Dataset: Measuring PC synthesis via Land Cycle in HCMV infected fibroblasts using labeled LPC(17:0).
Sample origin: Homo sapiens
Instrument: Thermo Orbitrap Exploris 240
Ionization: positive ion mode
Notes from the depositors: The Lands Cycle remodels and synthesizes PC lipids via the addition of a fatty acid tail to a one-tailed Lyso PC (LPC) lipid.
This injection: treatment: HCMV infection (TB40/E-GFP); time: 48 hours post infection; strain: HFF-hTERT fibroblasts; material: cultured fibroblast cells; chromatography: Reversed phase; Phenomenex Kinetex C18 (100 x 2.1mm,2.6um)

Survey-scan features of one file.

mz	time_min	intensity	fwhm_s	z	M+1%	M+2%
948.9457	15.27	8.4e4	4	1	59	-
1685.4571	15.27	6.5e4	4	-	-	-
1722.9666	15.32	8.0e4	3	-	-	-
441.2976	15.47	6.5e4	299	-	-	-
760.5844	15.53	6.0e5	3	-	-	-
786.5999	15.53	2.8e5	8	-	-	-
878.8161	15.53	8.2e4	39	-	-	-
1399.3124	15.55	1.2e5	4	1	109	47
904.8306	15.76	5.9e4	3	-	-	-
497.3815	15.90	1.2e5	240	-	-	-
904.8311	15.94	7.8e4	20	-	-	-
492.4254	15.95	8.0e4	14	-	-	-
531.4621	16.09	8.9e4	144	-	-	-
620.4938	16.12	1.4e5	551	-	-	-
904.8318	16.25	8.0e4	21	-	-	-
702.3995	16.43	8.4e4	257	-	-	-
499.1832	16.46	7.1e4	109	-	-	-
382.1706	16.53	1.7e5	359	-	-	-
516.3318	16.54	1.0e5	50	-	-	-
675.5528	16.55	1.2e5	434	-	-	-
904.8299	16.55	7.3e4	5	-	-	-
209.1172	16.58	6.8e5	120	-	-	-
904.8300	16.61	7.7e4	6	-	-	-
503.4135	16.61	6.8e4	140	-	-	-
517.2195	16.62	7.0e4	183	-	-	-
963.9131	16.62	6.6e4	40	-	-	-
381.2975	16.65	8.2e4	226	-	-	-
761.2178	16.69	1.0e5	405	-	-	-
619.4905	16.71	3.2e5	552	-	-	-
349.2948	16.75	6.3e4	39	-	-	-
209.1172	16.79	6.8e5	16	-	-	-
531.2716	16.83	1.7e5	432	-	-	-
663.6113	16.86	6.7e4	102	-	-	-
760.5845	16.87	1.3e5	5	-	-	-
532.2749	16.93	6.7e4	169	-	-	-
401.1846	16.94	6.7e4	142	-	-	-
962.9091	16.94	6.5e4	20	-	-	-
904.8319	16.99	9.3e4	22	-	-	-
453.2247	17.01	2.1e5	485	-	-	-
409.1621	17.03	1.6e5	429	-	-	-
412.1885	17.08	6.7e4	44	-	-	-
904.8315	17.09	6.3e4	12	-	-	-
484.2751	17.12	8.4e4	217	-	-	-
423.2142	17.14	6.2e5	579	-	-	-
490.2280	17.16	3.0e5	434	-	-	-
767.4120	17.16	6.0e4	150	-	-	-
469.2196	17.20	1.8e5	439	-	-	-
726.3688	17.21	8.4e4	111	-	-	-
443.2312	17.21	6.7e4	166	-	-	-
768.7067	17.27	8.1e4	18	-	-	-
472.2175	17.28	9.7e4	412	-	-	-
437.2726	17.31	2.4e5	498	-	-	-
258.2701	17.31	9.1e4	384	-	-	-
377.2152	17.32	2.7e5	528	-	-	-
491.2311	17.32	5.9e4	142	-	-	-
683.3184	17.34	1.8e5	329	-	-	-
353.2662	17.34	7.4e4	186	-	-	-
457.1986	17.34	6.1e4	132	-	-	-
279.1590	17.38	1.7e5	634	-	-	-
878.8163	17.38	1.1e5	30	-	-	-
422.2173	17.46	2.0e5	403	-	-	-
904.8319	17.46	8.9e4	25	-	-	-
470.2229	17.46	6.3e4	186	-	-	-
471.2141	17.53	2.6e5	517	-	-	-
428.1760	17.53	8.7e4	86	-	-	-
811.7569	17.53	6.0e4	134	-	-	-
520.4359	17.54	1.2e5	357	-	-	-
460.3057	17.60	1.7e5	407	-	-	-
457.1364	17.61	1.0e5	148	1	27	-
451.3610	17.61	8.4e4	25	-	-	-
904.8307	17.61	7.0e4	7	-	-	-
400.1811	17.67	5.2e5	443	-	-	-
629.5541	17.67	1.8e5	253	-	-	-
526.2023	17.67	1.1e5	151	-	-	-
642.3422	17.67	9.1e4	401	1	43	-
454.2281	17.67	6.9e4	84	-	-	-
442.2280	17.68	4.1e5	427	-	-	-
485.2725	17.68	2.0e5	554	-	-	-
665.3081	17.68	1.1e5	112	-	-	-
543.4295	17.69	7.1e4	58	-	-	-
381.1672	17.71	6.8e5	480	-	-	-
483.2716	17.71	4.2e5	500	-	-	-
466.2587	17.71	3.2e5	569	-	-	-
562.4100	17.71	2.5e5	377	-	-	-
725.3654	17.71	1.5e5	359	-	-	-
878.8165	17.71	8.2e4	39	-	-	-
554.3474	17.71	8.0e4	85	-	-	-
573.4917	17.71	7.2e4	14	-	-	-
466.1448	17.71	6.6e4	116	-	-	-
741.6791	17.71	6.0e4	58	-	-	-
502.3526	17.72	3.6e5	423	-	-	-
579.2715	17.72	6.7e4	120	-	-	-
568.3630	17.73	4.3e5	442	-	-	-
550.3526	17.73	1.9e5	443	-	-	-
904.8302	17.75	6.7e4	11	-	-	-
962.9089	17.75	6.1e4	63	-	-	-
484.1553	17.76	2.0e5	228	-	-	-
572.4882	17.76	1.4e5	393	-	-	-
251.1641	17.78	1.6e5	585	-	-	-
312.3260	17.78	7.8e4	71	-	-	-
